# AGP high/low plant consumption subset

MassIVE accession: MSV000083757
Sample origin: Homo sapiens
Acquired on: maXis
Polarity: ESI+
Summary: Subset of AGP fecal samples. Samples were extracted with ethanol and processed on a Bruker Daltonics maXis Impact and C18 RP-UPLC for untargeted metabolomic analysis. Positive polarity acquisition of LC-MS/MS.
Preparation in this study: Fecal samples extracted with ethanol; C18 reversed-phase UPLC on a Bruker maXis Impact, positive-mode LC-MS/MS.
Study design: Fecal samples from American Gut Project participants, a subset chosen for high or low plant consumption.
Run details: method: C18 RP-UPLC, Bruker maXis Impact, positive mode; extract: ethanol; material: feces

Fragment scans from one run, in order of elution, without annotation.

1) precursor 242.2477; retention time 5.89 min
- VS, above 60% of base peak: 242.2473
- W, below 5%: 81.0638, 99.0454, 109.1035, 130.1219, 193.0957, 199.1339, 199.1509, 200.1274

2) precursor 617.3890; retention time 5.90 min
- VS, above 60% of base peak: 459.2556, 475.2513
- S, 25-60%: 614.3908, 615.3792, 617.3870
- M, 5-25%: 171.0645, 197.0778, 227.1975, 287.1450, 359.1710, 401.2179, 445.2440, 460.2636, 476.2584

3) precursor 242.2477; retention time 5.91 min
- VS, above 60% of base peak: 242.2467
- W, below 5%: 88.0750, 121.1054, 139.0411, 160.1183, 183.1381, 199.1330, 216.0805, 225.1147

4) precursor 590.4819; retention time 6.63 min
- VS, above 60% of base peak: 352.2515, 587.4113
- S, 25-60%: 334.2414, 588.4164
- M, 5-25%: 109.1023, 124.0056, 252.2676, 309.2798, 310.2811, 353.2553, 366.2675, 572.4697, 573.4724, 590.4824

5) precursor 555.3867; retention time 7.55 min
- VS, above 60% of base peak: 555.3867
- W, below 5%: 133.0857, 227.2014, 283.1755, 311.2989, 312.3054, 313.2996, 509.3859, 535.4601, 553.4070

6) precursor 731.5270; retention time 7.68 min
- VS, above 60% of base peak: 729.5128, 731.5287
- S, 25-60%: 443.3523
- M, 5-25%: 444.3540
- W, below 5%: 291.1732, 339.3320

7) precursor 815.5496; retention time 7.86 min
- VS, above 60% of base peak: 815.5496
- M, 5-25%: 227.2007, 589.3564, 590.3625
- W, below 5%: 109.1026, 228.2028, 311.2932, 453.4446, 501.3022, 531.3516, 545.3298, 811.5951, 812.5983, 813.5688

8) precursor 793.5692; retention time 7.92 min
- VS, above 60% of base peak: 227.2008
- M, 5-25%: 171.1367, 228.2031, 283.2641, 285.2030
- W, below 5%: 199.1682, 255.2332

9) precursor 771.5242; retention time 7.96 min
- VS, above 60% of base peak: 771.5223
- S, 25-60%: 311.2939
- M, 5-25%: 227.2017, 545.3289
- W, below 5%: 87.0445, 199.1699, 228.2018, 255.2328, 312.2963, 363.1607, 457.2715, 487.3210, 546.3353, 769.5549

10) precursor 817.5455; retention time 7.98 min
- VS, above 60% of base peak: 817.5441
- S, 25-60%: 171.1380, 227.2008
- M, 5-25%: 99.0800, 117.0900, 157.1229, 175.1323, 283.2628, 454.4561, 815.5473
- W, below 5%: 115.0752, 453.4390, 513.4670, 673.3983

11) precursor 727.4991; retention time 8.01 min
- VS, above 60% of base peak: 727.4985
- S, 25-60%: 501.3035
- M, 5-25%: 227.2008, 319.1357, 502.3091
- W, below 5%: 109.1018, 228.2083, 311.2920, 413.2560, 427.4258, 443.3017, 457.2792, 503.3123, 725.5150

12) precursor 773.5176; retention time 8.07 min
- VS, above 60% of base peak: 311.2944, 773.5168
- S, 25-60%: 227.2006
- M, 5-25%: 171.1379, 283.2663, 312.2974, 339.3285, 613.3887, 771.5247
- W, below 5%: 175.1302, 255.2283, 629.3823, 769.5325, 770.5000

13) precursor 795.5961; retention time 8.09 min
- VS, above 60% of base peak: 227.2004
- S, 25-60%: 793.6511
- M, 5-25%: 171.1370, 199.1695, 228.2030, 255.2322, 283.2633
- W, below 5%: 284.2678

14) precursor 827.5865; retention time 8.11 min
- VS, above 60% of base peak: 827.5880
- S, 25-60%: 227.2005
- M, 5-25%: 171.1386, 228.2046, 309.2811, 824.6469, 825.6372
- W, below 5%: 117.0902, 255.2315, 283.2646, 310.2854, 311.2953, 397.3536, 823.6348

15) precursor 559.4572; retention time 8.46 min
- VS, above 60% of base peak: 227.2000
- M, 5-25%: 165.0910, 171.1381, 199.1688, 228.2042, 255.2323, 283.2618
- W, below 5%: 538.5167

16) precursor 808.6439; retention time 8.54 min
- VS, above 60% of base peak: 227.2008, 255.2316
- S, 25-60%: 171.1383, 311.2935, 808.6509
- M, 5-25%: 199.1690, 228.2035, 256.2348, 283.2631, 309.2786, 312.2993

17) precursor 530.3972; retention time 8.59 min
- VS, above 60% of base peak: 165.0906, 430.3815
- S, 25-60%: 164.0836
- M, 5-25%: 121.0665, 136.0879, 137.0953, 166.0961, 265.1091, 431.3822, 432.3893
- W, below 5%: 205.1215, 227.1996

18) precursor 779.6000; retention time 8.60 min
- VS, above 60% of base peak: 227.2012, 255.2320
- M, 5-25%: 117.0914, 171.1380, 199.1672, 228.2036, 256.2366, 283.2639, 311.2946

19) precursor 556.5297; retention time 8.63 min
- VS, above 60% of base peak: 538.5196, 556.5344
- S, 25-60%: 83.0856, 252.2688, 268.2628, 270.2796, 284.2967
- M, 5-25%: 95.0853, 109.1043, 227.2008, 520.5103, 521.5214, 536.5093, 539.5256

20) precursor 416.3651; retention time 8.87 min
- VS, above 60% of base peak: 151.0756, 416.3643
- M, 5-25%: 123.0803, 150.0675, 152.0800, 177.0900, 191.1052
- W, below 5%: 135.0804, 205.1225

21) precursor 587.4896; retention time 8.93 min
- VS, above 60% of base peak: 227.2003, 255.2322
- M, 5-25%: 199.1708, 228.2047, 256.2359, 283.2624, 311.2981

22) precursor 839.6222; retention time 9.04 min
- VS, above 60% of base peak: 839.6238
- M, 5-25%: 227.2005, 228.2025, 255.2331, 283.2617, 309.2773, 310.2850, 836.6928
- W, below 5%: 199.1676, 256.2327, 284.2658, 311.2947, 835.6649, 837.6807

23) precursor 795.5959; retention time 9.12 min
- VS, above 60% of base peak: 795.5966
- M, 5-25%: 117.0916, 227.1996, 228.2021, 255.2312, 283.2624, 792.6507
- W, below 5%: 256.2238, 284.2679, 309.2847, 311.2923, 791.5403, 793.4917, 793.6625

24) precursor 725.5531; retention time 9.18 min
- VS, above 60% of base peak: 725.5561
- M, 5-25%: 227.1983, 311.2954
- W, below 5%: 109.1036, 142.0478, 165.0717, 253.0878, 256.2393, 309.2775, 311.2459, 315.3021, 596.4418, 722.5236, 723.5692

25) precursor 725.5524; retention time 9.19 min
- VS, above 60% of base peak: 725.5544
- M, 5-25%: 227.1970, 309.2786, 310.2751
- W, below 5%: 130.0955, 131.0832, 146.1143, 175.0743, 237.0899, 277.1227, 309.2351, 311.3047, 332.3075, 667.4291

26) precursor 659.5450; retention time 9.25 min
- VS, above 60% of base peak: 227.1997, 255.2311, 283.2625
- M, 5-25%: 228.2065, 229.2041, 256.2325, 284.2654, 285.2721, 357.2769
- W, below 5%: 311.2936

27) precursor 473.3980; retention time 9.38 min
- VS, above 60% of base peak: 207.1012
- S, 25-60%: 165.0903
- M, 5-25%: 137.0949, 149.0977, 166.0934, 208.1035, 430.3818, 431.3901, 470.4379, 471.4441, 473.3930
- W, below 5%: 83.0857, 97.1004

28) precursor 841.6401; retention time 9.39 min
- VS, above 60% of base peak: 841.6375
- W, below 5%: 96.0799, 227.1942, 255.2310, 256.2325, 257.2368, 283.2617, 284.2618, 311.2897, 369.3430, 758.4470, 837.6775, 838.5806, 838.7175

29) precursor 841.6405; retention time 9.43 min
- VS, above 60% of base peak: 841.6393
- W, below 5%: 227.2012, 255.2328, 256.2370, 283.2630, 284.2674, 311.2951, 312.2961, 837.6842, 838.6866

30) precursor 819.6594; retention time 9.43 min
- VS, above 60% of base peak: 227.2009, 255.2327, 283.2635, 311.2949
- M, 5-25%: 228.2035, 256.2356, 284.2666, 312.2981

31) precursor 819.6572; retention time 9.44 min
- VS, above 60% of base peak: 227.2007, 255.2327, 311.2957
- S, 25-60%: 283.2642
- M, 5-25%: 228.2030, 256.2340, 284.2694, 312.2993

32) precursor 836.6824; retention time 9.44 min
- VS, above 60% of base peak: 227.2032, 283.2629, 311.2954, 836.6834
- S, 25-60%: 255.2335
- M, 5-25%: 228.2040, 256.2403, 284.2665, 312.2973, 557.3688
- W, below 5%: 313.3018

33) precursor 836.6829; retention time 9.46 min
- VS, above 60% of base peak: 227.2001, 311.2931
- S, 25-60%: 255.2336, 283.2614, 836.6810
- M, 5-25%: 228.2045, 284.2657, 312.2949
- W, below 5%: 273.1865, 443.3820

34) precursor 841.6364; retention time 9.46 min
- VS, above 60% of base peak: 841.6360
- W, below 5%: 227.2026, 255.2284, 309.2816, 311.2933, 557.3680, 585.3848, 641.4679, 837.6804, 838.6901, 839.7003

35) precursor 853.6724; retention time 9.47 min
- VS, above 60% of base peak: 853.6724
- W, below 5%: 255.2331, 283.2619, 284.2713, 311.2918, 410.3858, 570.4167, 597.4218, 663.4288, 808.0008, 849.7197, 850.7201, 851.6669, 851.6972

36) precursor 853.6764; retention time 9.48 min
- VS, above 60% of base peak: 853.6777
- W, below 5%: 283.2610, 284.2650, 311.2943, 312.2994, 597.4261, 849.7307, 850.7368, 851.5386, 851.6659, 851.6951

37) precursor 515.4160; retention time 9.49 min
- VS, above 60% of base peak: 165.0903
- S, 25-60%: 143.0156
- M, 5-25%: 89.0063, 115.0210, 166.0960, 179.1047
- W, below 5%: 90.0562, 137.1009, 175.0715, 205.1253

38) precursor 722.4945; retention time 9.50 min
- VS, above 60% of base peak: 495.2656, 663.4582
- S, 25-60%: 327.0768, 439.2043, 496.2664, 607.3953, 664.4575
- M, 5-25%: 251.0479, 328.0779, 383.1439, 440.2068, 551.3276, 608.3970, 685.4350

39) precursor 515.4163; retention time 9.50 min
- VS, above 60% of base peak: 165.0912
- S, 25-60%: 143.0170
- M, 5-25%: 89.0077, 105.0015, 135.0803, 137.0945, 144.0201, 161.0267, 428.3680
- W, below 5%: 177.0954

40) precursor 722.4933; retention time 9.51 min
- VS, above 60% of base peak: 495.2693, 663.4582
- S, 25-60%: 327.0793, 383.1441, 439.2035, 496.2744, 551.3295, 664.4573
- M, 5-25%: 251.0453, 552.3364, 607.3899, 608.3915, 665.4647, 685.4443

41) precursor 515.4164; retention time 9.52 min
- VS, above 60% of base peak: 165.0912
- S, 25-60%: 143.0183
- M, 5-25%: 137.0961, 144.0179, 166.0950, 329.2196, 512.5028
- W, below 5%: 81.0714, 117.0205, 191.1039, 301.2281, 513.4993

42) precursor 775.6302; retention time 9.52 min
- VS, above 60% of base peak: 227.1999, 311.2943
- S, 25-60%: 255.2314, 283.2642
- M, 5-25%: 228.2029, 256.2404, 284.2674, 312.2990

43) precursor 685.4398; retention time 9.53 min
- VS, above 60% of base peak: 685.4386
- M, 5-25%: 165.0927, 255.2257, 285.2970, 311.2853, 312.3370, 328.0735, 495.2736, 553.3362, 562.9733, 610.3825, 664.6273, 666.0236, 682.7604

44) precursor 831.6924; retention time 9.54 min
- VS, above 60% of base peak: 283.2632, 311.2949
- M, 5-25%: 284.2678, 312.2973

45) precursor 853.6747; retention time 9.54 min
- VS, above 60% of base peak: 853.6749
- W, below 5%: 283.2613, 284.2656, 311.2957, 312.2967, 569.3962, 597.4351, 849.7213, 850.7322

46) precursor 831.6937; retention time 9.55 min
- VS, above 60% of base peak: 283.2636, 311.2949
- M, 5-25%: 284.2642, 312.3005

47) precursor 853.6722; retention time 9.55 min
- VS, above 60% of base peak: 853.6738
- W, below 5%: 283.2628, 284.2674, 311.2966, 312.3025, 849.7256, 850.7479, 851.6609

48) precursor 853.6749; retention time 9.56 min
- VS, above 60% of base peak: 853.6750
- W, below 5%: 283.2601, 284.2623, 311.2906, 312.2970, 313.2939, 597.4428, 849.6461, 849.7277, 850.7147, 851.5388

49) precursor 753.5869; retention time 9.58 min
- VS, above 60% of base peak: 753.5887
- W, below 5%: 192.9135, 255.2376, 256.2318, 283.2682, 403.4416, 471.1663, 498.3586, 604.0198, 694.5900, 696.5961, 750.5173, 750.6313, 751.4756

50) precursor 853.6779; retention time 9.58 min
- VS, above 60% of base peak: 853.6757
- W, below 5%: 117.0914, 187.0701, 283.2647, 311.2892, 312.2982, 807.9964, 840.1744, 849.6613, 849.7368, 850.6440, 850.7169, 851.5342, 851.7057

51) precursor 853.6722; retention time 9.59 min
- VS, above 60% of base peak: 853.6744
- W, below 5%: 214.1541, 263.2015, 283.2684, 284.2599, 311.2885, 312.3003, 569.4074, 597.4297, 598.4306, 779.7205, 849.6573, 849.7165, 851.6522

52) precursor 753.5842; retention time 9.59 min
- VS, above 60% of base peak: 753.5838
- W, below 5%: 228.2007, 576.9132, 749.6416

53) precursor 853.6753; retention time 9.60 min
- VS, above 60% of base peak: 853.6725
- W, below 5%: 178.0986, 283.2575, 284.2565, 310.2796, 311.2909, 312.3059, 332.1752, 569.3947, 598.4477, 849.6931, 849.7312, 850.6529, 851.5439

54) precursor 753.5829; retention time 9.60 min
- VS, above 60% of base peak: 753.5836
- W, below 5%: 227.2010, 228.1988, 525.4161, 591.6535, 679.4728, 695.7843, 734.7363

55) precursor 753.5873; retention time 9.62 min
- VS, above 60% of base peak: 753.5865
- W, below 5%: 85.1034, 107.0809, 255.2162, 255.2356, 311.2644, 324.1390, 374.3495, 462.3249, 469.3064, 525.3838, 626.5065, 748.8539, 752.0782

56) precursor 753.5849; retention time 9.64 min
- VS, above 60% of base peak: 753.5806
- W, below 5%: 126.0907, 187.1409, 214.1325, 222.2379, 243.0624, 244.2168, 285.2330, 306.2823, 312.2993, 491.4557, 647.3777, 694.5560, 751.5231

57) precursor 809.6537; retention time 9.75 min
- VS, above 60% of base peak: 809.6541
- W, below 5%: 81.0307, 269.2526, 283.2642, 284.0443, 285.2731, 310.2851, 311.2998, 312.2944, 463.0430, 771.7721, 806.6584, 807.5899, 807.6672

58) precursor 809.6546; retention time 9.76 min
- VS, above 60% of base peak: 809.6513
- W, below 5%: 123.1185, 233.1796, 264.2682, 279.1133, 283.2589, 534.2602, 547.1005, 553.3926, 615.6247, 616.6318, 710.1039, 778.4120, 807.5554

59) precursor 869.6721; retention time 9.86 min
- VS, above 60% of base peak: 869.6731
- W, below 5%: 185.1268, 283.2637, 284.1340, 284.2740, 311.2982, 337.2439, 357.1979, 501.4336, 614.4343, 727.5259, 865.5276, 865.7115, 867.7078

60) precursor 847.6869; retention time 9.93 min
- VS, above 60% of base peak: 283.2627
- M, 5-25%: 255.2312, 284.2655, 311.2945

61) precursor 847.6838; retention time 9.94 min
- VS, above 60% of base peak: 283.2626
- M, 5-25%: 255.2305, 284.2658, 311.2952

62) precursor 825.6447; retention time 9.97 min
- VS, above 60% of base peak: 825.6447
- W, below 5%: 117.0931, 175.1359, 283.2632, 284.2658, 311.2967, 569.4078, 646.6052, 821.6890, 822.6375, 822.6866

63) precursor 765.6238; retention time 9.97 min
- VS, above 60% of base peak: 765.6226
- W, below 5%: 115.1143, 117.0910, 233.1757, 255.2318, 283.2695, 311.2921, 481.3576, 509.3801, 763.5274

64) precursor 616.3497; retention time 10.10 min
- VS, above 60% of base peak: 286.0708
- M, 5-25%: 85.0294, 86.0593, 127.0365, 134.0601, 142.0583, 220.0185, 243.0214, 379.0584, 381.9343, 415.2769, 518.4169, 598.3223, 614.4391

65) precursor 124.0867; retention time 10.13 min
- VS, above 60% of base peak: 124.0874
- W, below 5%: 83.0634

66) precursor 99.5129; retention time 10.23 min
- VS, above 60% of base peak: 97.0097
- S, 25-60%: 88.0052
- M, 5-25%: 79.0006, 96.0109, 98.0083

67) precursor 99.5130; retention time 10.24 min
- VS, above 60% of base peak: 97.0101
- S, 25-60%: 88.0064
- M, 5-25%: 87.0035, 96.0100, 98.0074
- W, below 5%: 92.9469

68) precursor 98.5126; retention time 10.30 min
- VS, above 60% of base peak: 87.0049, 96.0102
- S, 25-60%: 97.0101
- M, 5-25%: 86.0071, 88.0060, 90.9502, 95.0076
- W, below 5%: 77.9993

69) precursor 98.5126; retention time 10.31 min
- VS, above 60% of base peak: 96.0099
- S, 25-60%: 87.0053, 95.0128, 97.0094
- M, 5-25%: 77.9997, 86.0063, 88.0050, 90.9508

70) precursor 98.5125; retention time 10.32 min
- VS, above 60% of base peak: 87.0040, 96.0111
- S, 25-60%: 86.0084
- M, 5-25%: 78.0010, 88.0066, 88.0256, 95.0113, 95.9444, 95.9893, 97.0091

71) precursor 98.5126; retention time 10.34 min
- VS, above 60% of base peak: 87.0051, 96.0092
- S, 25-60%: 97.0101
- M, 5-25%: 77.9986, 86.0071, 95.0129
- W, below 5%: 96.1279

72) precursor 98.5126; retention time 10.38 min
- VS, above 60% of base peak: 87.0046, 96.0093
- M, 5-25%: 78.0007, 86.0069, 90.9475, 95.0107, 97.0087

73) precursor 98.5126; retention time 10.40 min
- VS, above 60% of base peak: 87.0044, 96.0099
- M, 5-25%: 86.0088, 90.9479, 91.0860, 95.0116
- W, below 5%: 97.0107

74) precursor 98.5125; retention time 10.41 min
- VS, above 60% of base peak: 87.0053, 96.0110
- M, 5-25%: 78.0002, 86.0081, 90.9486, 95.0100

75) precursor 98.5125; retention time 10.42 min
- VS, above 60% of base peak: 87.0051, 96.0082
- M, 5-25%: 77.9989, 86.0057, 90.0103, 90.9500, 95.0109, 97.0100
- W, below 5%: 95.0321

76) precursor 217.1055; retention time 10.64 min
- VS, above 60% of base peak: 217.1045
- M, 5-25%: 82.0668, 84.9629, 89.9382, 114.9726, 128.9844, 131.9748, 139.9627, 143.9233, 146.9600, 157.9652, 169.9503, 177.8693, 196.9608

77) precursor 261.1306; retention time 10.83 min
- VS, above 60% of base peak: 261.1303
- M, 5-25%: 113.0591, 143.8781, 150.9826, 173.9881, 181.9857, 186.9358, 214.9291, 232.9377, 237.1049, 245.2223, 254.9475
- W, below 5%: 190.9913

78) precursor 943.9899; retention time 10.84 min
- VS, above 60% of base peak: 943.9976
- M, 5-25%: 235.0355, 299.9237, 424.1621, 470.0103, 603.6440, 615.5920, 654.2801, 723.0153, 735.4027, 740.7292, 809.9745
- W, below 5%: 254.8749, 625.5806

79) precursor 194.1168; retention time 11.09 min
- VS, above 60% of base peak: 194.1158
- S, 25-60%: 135.0446
- M, 5-25%: 82.9368, 113.9619, 137.1588, 142.9821, 154.9612, 164.9782, 168.9225, 170.9763, 177.1606, 188.9229
- W, below 5%: 175.0976

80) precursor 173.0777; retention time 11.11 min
- VS, above 60% of base peak: 173.0763
- S, 25-60%: 130.9686, 148.9770, 149.9415, 150.0161, 167.9528
- M, 5-25%: 88.0150, 108.9131, 122.0195, 126.9179, 128.9497, 131.9304, 132.0057, 155.9711

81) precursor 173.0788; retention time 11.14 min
- VS, above 60% of base peak: 150.0143, 173.0777
- S, 25-60%: 107.9497, 130.9651, 148.9788, 149.9401, 167.9506
- M, 5-25%: 89.9405, 90.9017, 108.9135, 118.9429, 131.9288, 132.0051, 149.9804

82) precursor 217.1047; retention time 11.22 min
- VS, above 60% of base peak: 217.1042
- M, 5-25%: 81.0698, 133.9277, 147.8672, 149.0125, 151.9381, 167.0197, 195.0405
- W, below 5%: 114.9829, 130.9676, 144.1275, 172.9494, 194.9940, 201.9065

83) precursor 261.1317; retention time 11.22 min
- VS, above 60% of base peak: 261.1299
- M, 5-25%: 122.0612, 176.9810, 196.9235, 235.8916, 238.9700, 246.9504, 253.8772
- W, below 5%: 231.9055

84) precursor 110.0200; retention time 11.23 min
- VS, above 60% of base peak: 87.0051, 96.0109
- S, 25-60%: 95.0146
- M, 5-25%: 82.9980, 86.0013, 89.0107, 100.9431
- W, below 5%: 86.9264

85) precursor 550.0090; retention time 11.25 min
- VS, above 60% of base peak: 115.9587, 133.9707, 246.9213, 526.9940
- S, 25-60%: 131.9760, 151.9786, 175.9922, 229.9166, 231.0108, 247.9310, 250.9087, 269.9181, 398.2898, 470.9888

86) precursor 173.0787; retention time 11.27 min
- VS, above 60% of base peak: 149.9415, 173.0795
- S, 25-60%: 131.9281, 148.9765, 150.0147
- M, 5-25%: 90.9025, 91.9056, 112.9612, 113.9388, 118.9090, 125.9572, 130.0506, 130.9660, 167.9453

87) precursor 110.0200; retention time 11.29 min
- VS, above 60% of base peak: 87.0057, 96.0103
- M, 5-25%: 86.0050, 86.9373, 88.9542, 89.0141, 95.0167, 97.0090, 105.0147

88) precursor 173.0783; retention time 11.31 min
- VS, above 60% of base peak: 173.0780
- S, 25-60%: 149.9401
- M, 5-25%: 83.0848, 85.1003, 91.9459, 112.9578, 117.9470, 125.9578, 130.9658, 131.9296, 133.9234, 150.0152, 160.9756, 167.9491

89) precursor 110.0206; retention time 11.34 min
- VS, above 60% of base peak: 87.0062, 96.0098
- S, 25-60%: 86.0061, 105.0157
- M, 5-25%: 77.9997, 99.0087, 110.0232

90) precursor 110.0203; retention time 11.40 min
- VS, above 60% of base peak: 96.0093
- S, 25-60%: 87.0071, 105.0171
- M, 5-25%: 86.0059, 98.0142, 99.0163, 99.9476
- W, below 5%: 104.8578

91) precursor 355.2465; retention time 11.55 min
- VS, above 60% of base peak: 355.2422
- M, 5-25%: 86.0947, 130.9633, 133.0833, 133.1043, 160.9985, 199.1244, 209.1951, 211.0346, 236.1721, 309.0138, 353.2061
- W, below 5%: 286.1046
